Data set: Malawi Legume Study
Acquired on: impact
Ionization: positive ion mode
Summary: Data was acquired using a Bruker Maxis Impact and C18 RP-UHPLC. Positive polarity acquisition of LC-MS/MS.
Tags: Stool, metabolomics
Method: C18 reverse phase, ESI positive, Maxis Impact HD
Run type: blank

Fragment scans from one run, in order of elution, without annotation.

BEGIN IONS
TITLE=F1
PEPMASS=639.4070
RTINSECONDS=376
83.0951 13
113.1314 8
175.0012 7
184.0730 14
216.9769 6
245.0058 5
259.1194 6
321.2090 5
337.0935 6
369.1125 5
371.1652 8
436.7743 5
444.0312 7
452.8394 7
461.2090 5
504.3420 7
505.3637 7
508.8353 8
517.9904 7
554.0705 7
554.3029 6
578.5189 8
590.2953 5
602.0156 5
603.4960 8
616.5824 6
616.9202 6
639.4075 100
END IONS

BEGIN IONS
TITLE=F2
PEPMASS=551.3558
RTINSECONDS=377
99.9795 3
101.0983 3
132.0183 3
163.8922 3
198.9662 3
202.0826 3
207.0158 3
217.0732 4
281.1754 4
288.1703 6
331.2424 5
369.3446 6
376.2747 3
385.2420 5
413.9746 4
414.2863 4
423.2915 4
428.0981 3
462.1437 4
478.3313 4
479.2039 4
490.3665 4
506.7505 4
511.1506 4
516.7239 3
518.9783 6
530.1644 4
551.3562 100
END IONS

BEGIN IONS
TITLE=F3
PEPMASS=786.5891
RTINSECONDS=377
125.0000 2
184.0738 100
185.0752 5
782.5704 3
784.5844 8
END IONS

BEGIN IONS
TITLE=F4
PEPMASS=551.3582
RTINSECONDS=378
111.0792 7
156.0744 7
159.9112 5
175.1524 8
184.0751 10
199.0887 5
208.0016 14
215.0930 6
235.1396 7
253.0973 11
326.8392 6
331.1239 5
352.3234 6
356.1976 8
359.2437 5
393.0761 6
400.2718 6
451.7427 7
478.3483 8
491.9983 7
504.3357 5
509.2255 7
525.2855 6
529.7186 9
537.6124 7
538.0034 7
548.3135 7
551.3540 100
END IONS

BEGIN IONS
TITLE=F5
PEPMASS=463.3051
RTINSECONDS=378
116.0016 4
127.1011 8
156.0740 5
162.9396 5
179.0377 5
179.0776 5
187.0277 4
195.0184 7
241.1306 6
243.1650 4
254.0800 4
281.9781 11
317.1464 7
319.0360 5
321.2088 8
325.2176 5
335.0185 5
340.2231 5
344.0959 5
379.2371 4
397.0876 6
398.9272 5
404.3116 11
413.2756 4
420.3066 5
426.1368 4
461.2659 4
463.3058 100
END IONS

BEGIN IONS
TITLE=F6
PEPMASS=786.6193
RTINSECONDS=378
125.0003 4
146.9813 3
184.0738 100
185.0764 6
782.5590 3
783.5776 3
784.5863 9
END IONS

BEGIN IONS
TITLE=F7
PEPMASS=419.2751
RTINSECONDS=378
95.0669 6
109.9817 5
118.9210 6
146.9771 5
152.9951 5
184.0762 6
223.0431 5
258.0390 7
283.0965 4
321.2032 4
331.2154 16
334.1658 4
335.1635 5
339.2203 15
340.2231 8
344.2353 4
357.2192 5
398.7912 5
399.4917 6
399.7750 10
400.2768 10
400.7151 4
400.7779 4
408.7741 6
409.2778 8
416.7762 4
417.2802 6
419.2759 100
END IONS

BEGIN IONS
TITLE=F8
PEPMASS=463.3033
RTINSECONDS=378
137.0262 7
163.0263 7
191.0029 9
228.9682 4
268.2950 5
268.8886 8
279.9425 7
282.9079 7
323.0518 4
327.2236 4
334.8707 5
352.9944 4
383.8342 4
397.1281 8
399.0964 4
399.7743 10
405.2815 6
408.7978 10
411.3044 5
413.2784 7
413.4711 5
420.0435 4
441.1664 6
451.6774 5
457.9696 5
463.3041 100
END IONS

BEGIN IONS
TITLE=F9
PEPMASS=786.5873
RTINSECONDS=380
86.0982 2
125.0006 4
146.9828 2
184.0737 100
185.0763 6
782.5655 6
783.5709 6
784.5815 10
END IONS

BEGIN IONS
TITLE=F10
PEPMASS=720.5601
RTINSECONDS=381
111.1241 4
149.1281 3
184.0731 100
185.0751 7
212.0066 3
306.2795 3
308.2939 3
313.1572 3
357.2447 3
385.1104 3
404.9437 2
422.2858 3
489.0207 3
530.8865 2
574.1887 3
577.5252 19
577.5732 6
578.5233 8
648.9858 3
673.8947 4
675.3380 2
681.4979 4
706.7875 3
716.1650 2
717.5817 4
718.5704 12
718.6048 14
720.5505 8
END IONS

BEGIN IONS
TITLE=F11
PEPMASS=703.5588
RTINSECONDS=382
83.0868 4
85.0679 3
121.0978 3
124.9998 9
135.1091 3
184.0736 100
185.0054 3
185.0813 3
186.0750 4
284.2931 3
308.3021 3
337.2934 4
339.2932 43
340.2990 10
341.2919 5
364.2591 14
365.2524 4
390.2774 4
460.2616 3
462.2999 6
504.3574 3
561.3630 3
561.4869 4
561.5232 15
562.5244 9
563.5392 5
644.0150 3
703.5577 14
END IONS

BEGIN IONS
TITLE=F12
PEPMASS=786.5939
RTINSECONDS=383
86.0969 2
125.0011 5
184.0737 100
185.0759 7
214.0829 2
782.5792 4
783.5659 5
784.5884 11
786.6008 37
END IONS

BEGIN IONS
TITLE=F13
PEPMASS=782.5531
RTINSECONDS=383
86.0965 6
125.0027 4
146.9821 6
184.0737 100
185.0750 3
577.5168 5
578.5182 2
599.4919 2
600.5092 2
723.5005 4
778.5825 2
780.5405 2
END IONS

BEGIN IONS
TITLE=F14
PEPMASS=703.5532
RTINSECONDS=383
93.0716 4
97.0681 5
97.1064 4
121.1017 4
124.9984 7
135.1215 10
139.1486 3
149.1329 7
149.9013 4
155.0159 4
184.0481 13
184.0741 100
185.0751 9
265.2510 4
266.2875 12
339.2899 64
340.2946 7
341.3004 4
364.2633 23
392.2864 3
438.2993 5
462.2852 5
561.5300 13
562.5314 6
563.5037 4
564.5460 6
643.9962 7
703.5582 16
END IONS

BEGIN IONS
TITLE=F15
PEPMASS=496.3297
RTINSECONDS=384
88.0394 10
117.0921 8
144.0685 6
155.0102 8
202.1122 8
244.1639 9
255.1159 6
255.9099 6
273.1661 6
313.2705 8
324.2886 7
326.2849 7
331.2125 12
364.8362 7
377.9878 8
393.2326 8
400.7766 7
403.8704 7
406.2466 6
429.2668 8
451.0083 6
451.2319 8
455.7513 10
474.2505 6
477.2123 8
480.2487 8
493.8313 8
496.3303 100
END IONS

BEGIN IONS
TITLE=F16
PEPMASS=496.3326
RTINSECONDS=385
88.0399 7
106.0523 6
133.9914 6
153.9968 6
185.0813 6
187.9604 8
226.0787 7
227.0248 4
245.0285 5
295.8862 8
300.0394 6
314.2452 8
324.9305 5
389.2203 6
393.2373 5
397.2025 8
413.7649 7
417.2536 6
433.1508 6
451.9564 6
454.0955 10
466.2314 6
470.1692 5
474.0652 8
477.7532 8
480.1898 7
493.3168 6
496.3296 100
END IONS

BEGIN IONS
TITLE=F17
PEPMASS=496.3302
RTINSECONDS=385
85.1042 10
99.0755 8
106.0442 11
124.9992 10
133.9591 9
137.8769 15
153.1264 10
155.0128 14
186.1257 8
188.1050 11
203.1159 10
294.1167 9
313.2801 19
325.0263 8
329.9488 8
348.9048 9
353.2097 10
377.1939 8
393.2394 12
420.0512 9
430.2870 12
470.8692 11
472.7537 9
474.2934 9
475.4887 8
478.1370 10
494.3074 14
496.3338 100
END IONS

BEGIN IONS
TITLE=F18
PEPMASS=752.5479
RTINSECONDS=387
95.0896 19
119.0817 15
130.0596 10
146.9809 10
171.0888 9
184.0742 27
231.0640 10
294.2830 11
294.3188 19
307.2976 12
337.2760 9
361.2738 86
362.2781 43
363.2842 20
364.2555 9
389.3040 28
390.2735 12
392.2922 21
393.2953 19
394.2865 9
504.3506 12
611.5367 40
612.5394 34
613.5543 37
614.5543 14
749.6050 19
750.5531 34
752.5581 100
END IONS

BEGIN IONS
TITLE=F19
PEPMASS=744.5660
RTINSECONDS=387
124.9977 3
184.0730 100
185.0818 4
308.2944 2
603.5317 14
604.5404 7
742.5675 7
END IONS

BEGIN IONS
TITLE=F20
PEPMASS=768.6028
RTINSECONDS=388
125.0008 3
184.0733 100
185.0780 4
339.2927 2
627.5439 4
629.5551 6
766.5554 5
END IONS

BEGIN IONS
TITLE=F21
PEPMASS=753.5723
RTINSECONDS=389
124.0142 9
133.0959 14
146.1051 8
169.1986 9
184.0751 100
241.1967 9
269.2283 16
307.2995 9
337.2803 8
339.2802 8
361.2741 69
362.2792 14
363.2804 14
364.2445 9
389.3154 27
392.2863 33
393.2873 10
408.7740 8
512.3165 11
611.5391 24
612.5544 10
613.5530 35
614.5358 8
734.4880 8
734.5721 8
750.5469 15
751.5166 22
753.5657 31
END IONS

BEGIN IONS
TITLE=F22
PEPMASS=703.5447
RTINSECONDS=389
97.1017 2
107.0863 4
121.0934 3
123.1207 2
124.0264 3
125.0006 18
141.1668 2
184.0741 100
185.0800 6
215.0374 2
265.2504 2
266.2854 5
279.2712 10
337.2697 3
339.2902 69
340.2919 27
364.2616 20
391.2971 3
398.2703 2
462.2937 4
463.3128 3
561.4807 3
561.5236 18
562.5415 4
563.5511 7
644.0163 5
682.8285 2
684.5267 3
END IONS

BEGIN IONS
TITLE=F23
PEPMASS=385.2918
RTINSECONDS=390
121.9929 8
184.0732 5
198.9689 6
270.9611 8
274.0682 5
303.1880 7
311.1918 7
313.2009 5
331.2155 12
332.2294 12
374.7672 5
383.2545 9
385.2939 100
END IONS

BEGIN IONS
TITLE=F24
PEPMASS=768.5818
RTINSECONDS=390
124.9997 5
184.0742 100
185.0771 10
629.5475 4
766.5629 4
768.5863 16
END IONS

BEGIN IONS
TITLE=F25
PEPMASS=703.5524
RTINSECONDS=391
83.0866 4
97.1015 3
150.1336 3
184.0728 100
185.0759 7
247.2459 5
257.2480 3
265.2515 3
266.2852 4
282.0893 2
308.2985 4
314.2748 3
332.1136 2
339.2907 43
340.2915 9
341.2892 4
364.2619 17
365.2652 8
393.0805 2
462.2963 4
561.5251 13
562.5250 4
563.5557 3
564.5505 3
664.8317 2
669.8937 3
674.4670 2
703.5621 16
END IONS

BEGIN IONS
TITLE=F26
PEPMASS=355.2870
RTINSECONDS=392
95.0191 41
109.0283 48
111.0497 63
115.0799 41
125.1268 45
147.0848 63
184.0732 100
201.0327 57
205.0867 39
205.9272 30
209.8596 34
222.9319 54
225.0163 36
232.9335 34
258.1190 38
266.0804 43
308.9125 34
319.2991 38
331.2167 52
331.3043 29
332.8485 29
338.3368 96
339.2245 45
349.3269 48
353.2633 46
353.3043 36
END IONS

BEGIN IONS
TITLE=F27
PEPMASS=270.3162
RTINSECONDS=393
98.0552 8
111.1208 10
164.0162 12
223.2057 7
231.1356 6
240.1741 8
250.1335 7
254.2593 12
266.9106 6
270.3184 100
END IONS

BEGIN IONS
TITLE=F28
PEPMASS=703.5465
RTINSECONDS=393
79.0564 2
85.0997 3
136.1191 3
184.0730 100
185.0749 4
220.2106 2
265.2531 3
266.2838 6
279.2682 4
280.2794 2
308.2901 7
313.2726 4
339.2117 2
339.2892 55
339.8627 4
340.2931 10
364.2593 23
390.7725 2
462.3081 2
463.2961 2
505.8209 2
561.5299 14
562.5321 4
563.5515 7
622.0243 2
644.0067 2
701.3436 2
END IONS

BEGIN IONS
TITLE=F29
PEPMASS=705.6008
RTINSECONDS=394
109.1014 3
121.1006 3
122.1150 2
125.0028 6
137.1367 2
149.1337 3
184.0734 100
185.0764 5
265.2546 3
266.2796 5
308.2998 4
313.2735 6
339.2896 21
340.2840 3
341.2965 4
364.2615 14
408.7786 3
462.3011 5
561.4213 2
561.5259 16
562.5268 7
563.5397 6
564.5494 4
644.0100 5
702.5377 17
703.5413 12
END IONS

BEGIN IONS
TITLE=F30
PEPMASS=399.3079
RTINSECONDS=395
81.0709 6
119.0838 7
133.9719 16
135.9654 6
159.0043 6
181.0238 7
187.0611 8
197.9806 8
232.1206 6
244.9242 8
258.0464 8
283.1655 7
317.1945 7
321.2035 8
331.2134 28
332.2203 12
339.2257 37
340.2273 21
355.2067 6
356.9955 9
357.2338 9
358.3424 7
369.0014 9
377.9991 8
378.7730 7
379.0010 9
379.7713 7
399.3123 100
END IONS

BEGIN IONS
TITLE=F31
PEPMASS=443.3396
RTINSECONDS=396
162.9531 3
168.8818 4
179.0694 3
198.9640 4
203.0084 3
255.0891 4
308.7634 3
337.0648 3
339.2342 3
364.2486 3
371.1388 3
372.9448 6
383.7517 3
386.1223 2
387.1108 3
401.2375 4
408.7683 3
417.2016 2
425.2586 3
443.3347 100
END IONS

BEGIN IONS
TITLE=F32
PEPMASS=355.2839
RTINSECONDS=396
95.0111 6
135.0056 4
148.0869 7
149.0567 4
183.0699 8
184.0735 17
205.0956 7
207.0743 4
264.2764 4
290.9824 5
331.3199 10
338.2248 7
338.3495 5
340.3697 5
349.3147 4
353.1964 6
353.2598 5
355.2841 100
END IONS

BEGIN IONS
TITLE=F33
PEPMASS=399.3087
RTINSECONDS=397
124.9986 4
134.9731 3
136.9306 5
163.0120 4
165.0612 5
170.9656 5
184.0760 9
211.9722 3
212.0535 5
243.1357 4
286.8334 3
295.1933 6
298.1397 4
311.1945 5
313.1909 5
322.2321 5
331.2124 7
333.2236 3
339.1704 3
339.2114 11
340.2271 13
357.2245 9
358.2273 5
359.2186 4
371.2310 4
378.7820 5
397.2869 3
399.3127 100
END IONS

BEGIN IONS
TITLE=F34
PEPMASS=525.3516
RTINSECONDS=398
88.0391 23
106.0518 29
184.0721 12
186.0111 6
186.1255 7
191.1505 7
244.1633 9
247.2395 6
260.0526 16
261.0525 11
311.9568 7
339.2919 59
341.3041 73
342.3067 11
347.1808 6
351.0067 7
421.2442 10
421.2801 13
460.8373 7
461.2370 6
494.8040 7
502.1427 6
508.3030 11
513.7061 6
522.3384 11
522.8398 7
523.3537 7
525.3522 100
END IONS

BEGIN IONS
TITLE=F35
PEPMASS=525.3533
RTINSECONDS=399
88.0410 14
95.0872 5
106.0503 21
117.0913 13
155.0068 6
184.0714 11
186.1255 11
247.2566 6
273.1880 7
338.2106 6
339.2903 61
340.2679 7
340.2943 8
341.3040 63
342.3085 27
343.3265 6
354.3055 11
405.3093 5
421.2755 12
422.2823 6
463.2520 7
472.2399 8
478.3362 6
484.1456 5
496.8599 6
508.3125 14
509.3099 15
525.3512 100
END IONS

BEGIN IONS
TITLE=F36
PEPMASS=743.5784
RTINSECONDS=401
125.0036 5
184.0739 100
185.0776 4
306.2801 3
603.5350 20
604.5404 8
740.5494 2
743.5717 4
END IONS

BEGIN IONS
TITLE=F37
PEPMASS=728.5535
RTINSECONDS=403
97.0698 7
124.9992 5
161.9267 3
184.0450 4
184.0733 100
234.1759 3
266.2827 4
292.3040 3
305.2970 3
308.2985 3
337.2736 17
339.2921 15
340.2919 8
363.2842 7
390.2822 6
391.2838 4
393.2946 3
408.2083 4
528.6591 3
585.5305 5
587.5423 13
588.5425 6
666.5033 3
668.5107 4
685.0322 3
724.5087 3
725.5354 4
726.5455 9
END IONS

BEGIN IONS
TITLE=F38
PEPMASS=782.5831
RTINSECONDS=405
146.9835 3
184.0737 100
185.0771 4
577.5161 3
723.5030 3
END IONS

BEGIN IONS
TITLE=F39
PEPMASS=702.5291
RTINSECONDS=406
95.0878 3
124.9989 6
135.1168 5
163.1503 3
177.1646 2
184.0414 3
184.0735 100
184.1149 2
185.0771 3
266.2908 6
284.2964 2
308.2883 2
311.2563 3
339.2881 54
340.2936 18
364.2637 21
365.2675 6
462.2987 5
561.5219 11
562.5167 6
563.4876 3
563.5568 7
564.5233 3
END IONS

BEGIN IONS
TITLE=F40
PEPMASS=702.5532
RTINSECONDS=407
81.0715 6
83.0863 2
95.0846 3
97.1016 3
104.1073 4
125.0011 5
135.1171 3
184.0744 100
185.0762 3
205.2001 2
265.2544 4
279.2648 5
284.2923 3
308.2918 3
313.1952 2
313.2769 6
337.2767 4
339.2903 78
340.2914 13
364.2171 2
364.2624 25
365.2654 4
462.2992 5
463.2971 4
561.5251 18
562.5272 11
563.5338 8
702.5444 38
END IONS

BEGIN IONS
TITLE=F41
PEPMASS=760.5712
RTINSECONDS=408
125.0002 4
184.0735 100
185.0774 6
END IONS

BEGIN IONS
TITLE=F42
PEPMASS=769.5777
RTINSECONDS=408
125.0005 4
184.0739 100
185.0774 7
627.5380 6
629.5449 2
END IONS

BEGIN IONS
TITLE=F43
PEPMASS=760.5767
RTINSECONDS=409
125.0004 3
184.0735 100
185.0758 5
758.5709 2
760.5858 53
END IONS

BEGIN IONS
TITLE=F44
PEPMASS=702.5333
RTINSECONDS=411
83.0871 3
85.1009 3
95.0852 6
109.1020 5
139.1110 3
184.0737 100
185.0750 5
247.2416 6
260.3158 3
279.2702 8
280.2733 3
282.9654 3
308.2975 3
311.2532 4
339.2455 4
339.2895 100
340.2919 19
341.2947 3
364.2614 40
365.2601 8
390.2839 3
391.2845 3
462.2999 14
463.3002 3
561.5256 34
562.5232 14
563.5400 12
644.0151 5
END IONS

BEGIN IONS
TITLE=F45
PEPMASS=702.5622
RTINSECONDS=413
97.0660 3
97.1024 6
121.1008 4
125.0008 3
135.1159 4
184.0744 100
185.0765 7
261.2598 3
265.2532 5
267.2824 3
279.2643 6
308.2876 4
309.3092 3
313.2728 3
339.2889 72
340.2928 17
341.3058 7
364.2634 22
365.2559 3
439.3039 4
462.2951 7
466.3340 4
551.3051 3
561.5258 21
562.5309 15
563.5341 9
644.0186 4
684.5166 3
END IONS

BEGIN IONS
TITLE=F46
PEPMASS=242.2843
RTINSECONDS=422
183.0991 6
242.2827 100
END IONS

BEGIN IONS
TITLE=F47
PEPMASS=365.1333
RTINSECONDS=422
114.9517 8
128.9633 6
184.0780 11
192.9901 6
226.9441 4
267.1607 4
285.2666 5
307.2048 4
357.3044 6
357.7937 6
362.2523 7
365.1341 100
END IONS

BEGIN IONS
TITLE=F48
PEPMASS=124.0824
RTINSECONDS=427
74.9363 88
79.0548 100
END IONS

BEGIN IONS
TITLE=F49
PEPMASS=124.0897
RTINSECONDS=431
111.7719 3
124.0867 100
END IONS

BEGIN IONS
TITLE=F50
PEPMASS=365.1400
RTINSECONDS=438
184.0730 100
247.0828 26
249.1426 16
264.2528 20
264.2797 50
273.1300 16
307.2557 16
325.1295 22
325.2407 12
363.1723 15
END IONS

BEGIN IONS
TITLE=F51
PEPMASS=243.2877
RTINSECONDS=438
85.1003 31
188.0819 44
198.9858 32
215.0208 31
241.1849 24
243.2917 100
END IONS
